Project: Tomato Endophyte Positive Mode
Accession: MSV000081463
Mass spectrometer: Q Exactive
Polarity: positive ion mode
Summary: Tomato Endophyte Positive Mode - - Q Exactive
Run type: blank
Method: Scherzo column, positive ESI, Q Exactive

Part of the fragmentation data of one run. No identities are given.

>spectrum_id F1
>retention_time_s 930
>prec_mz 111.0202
[78.9992, 2]
[87.0042, 5]
[88.0043, 100]
[89.0020, 3]
[97.0096, 61]
[106.0149, 4]

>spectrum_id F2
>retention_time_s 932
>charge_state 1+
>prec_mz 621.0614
[98.9754, 20]
[116.9860, 19]
[143.0016, 15]
[158.9965, 15]
[161.0123, 16]
[163.0391, 46]
[174.9915, 26]
[218.9963, 16]
[237.0072, 100]
[248.9910, 31]
[255.0176, 77]
[267.0018, 35]
[273.0283, 51]
[393.0132, 25]
[404.9979, 26]
[411.0239, 32]
[423.0086, 57]
[429.0345, 34]

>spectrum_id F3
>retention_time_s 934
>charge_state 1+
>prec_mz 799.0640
[117.0334, 5]
[135.0440, 13]
[145.0285, 12]
[163.0391, 100]
[164.0425, 8]
[174.9690, 6]
[234.9689, 69]
[251.9694, 6]
[252.9792, 88]
[275.9706, 10]
[276.9784, 32]
[288.9798, 7]
[300.9794, 6]
[362.9796, 6]
[378.9899, 40]
[390.9749, 22]
[408.9855, 35]
[426.9960, 19]

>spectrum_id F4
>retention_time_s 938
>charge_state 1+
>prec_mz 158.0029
[78.9972, 9]
[86.0965, 3]
[97.0077, 73]
[106.9920, 32]
[112.0757, 4]
[112.1121, 7]
[125.0026, 100]
[134.9722, 4]
[148.0186, 3]

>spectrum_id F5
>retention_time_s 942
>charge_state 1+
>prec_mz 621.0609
[98.9750, 18]
[116.9858, 19]
[146.9966, 16]
[158.9967, 17]
[161.0121, 21]
[163.0389, 50]
[174.9915, 29]
[237.0070, 100]
[248.9897, 32]
[255.0173, 85]
[267.0013, 42]
[273.0281, 58]
[393.0142, 22]
[404.9983, 37]
[411.0239, 30]
[423.0085, 59]
[429.0335, 34]
[441.0182, 19]

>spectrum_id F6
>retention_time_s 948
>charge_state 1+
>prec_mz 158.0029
[75.9356, 3]
[78.9971, 8]
[84.0445, 3]
[97.0076, 74]
[106.9919, 31]
[112.0757, 4]
[112.1121, 6]
[125.0025, 100]
[134.9721, 5]
[148.0183, 3]

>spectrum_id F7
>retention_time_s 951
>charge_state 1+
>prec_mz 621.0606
[98.9752, 20]
[116.9860, 22]
[143.0013, 20]
[161.0124, 21]
[163.0391, 51]
[174.9915, 24]
[193.0021, 15]
[237.0071, 100]
[248.9902, 38]
[255.0173, 86]
[267.0015, 45]
[273.0279, 68]
[393.0129, 23]
[404.9973, 31]
[411.0237, 36]
[423.0087, 68]
[429.0333, 42]
[441.0200, 18]

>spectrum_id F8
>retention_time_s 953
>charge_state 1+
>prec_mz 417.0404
[104.9922, 3]
[117.0334, 6]
[118.9716, 33]
[131.0079, 7]
[135.0441, 16]
[145.0284, 12]
[163.0390, 100]
[174.9985, 7]
[218.9877, 9]
[225.0137, 14]
[236.9976, 5]
[247.0177, 9]
[263.0281, 8]
[284.9881, 7]
[307.0189, 9]
[381.0203, 13]
[399.0315, 7]
[417.0383, 3]

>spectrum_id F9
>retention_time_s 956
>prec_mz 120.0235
[78.9308, 3]
[78.9972, 11]
[96.9413, 3]
[97.0076, 100]
[102.0131, 5]
[102.0914, 14]
[103.0543, 2]
[120.0236, 95]

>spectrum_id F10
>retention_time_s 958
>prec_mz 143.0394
[78.9972, 6]
[79.0180, 3]
[84.9598, 3]
[88.0233, 2]
[97.0076, 43]
[102.0129, 6]
[120.0236, 100]
[125.0233, 3]
[138.0341, 3]
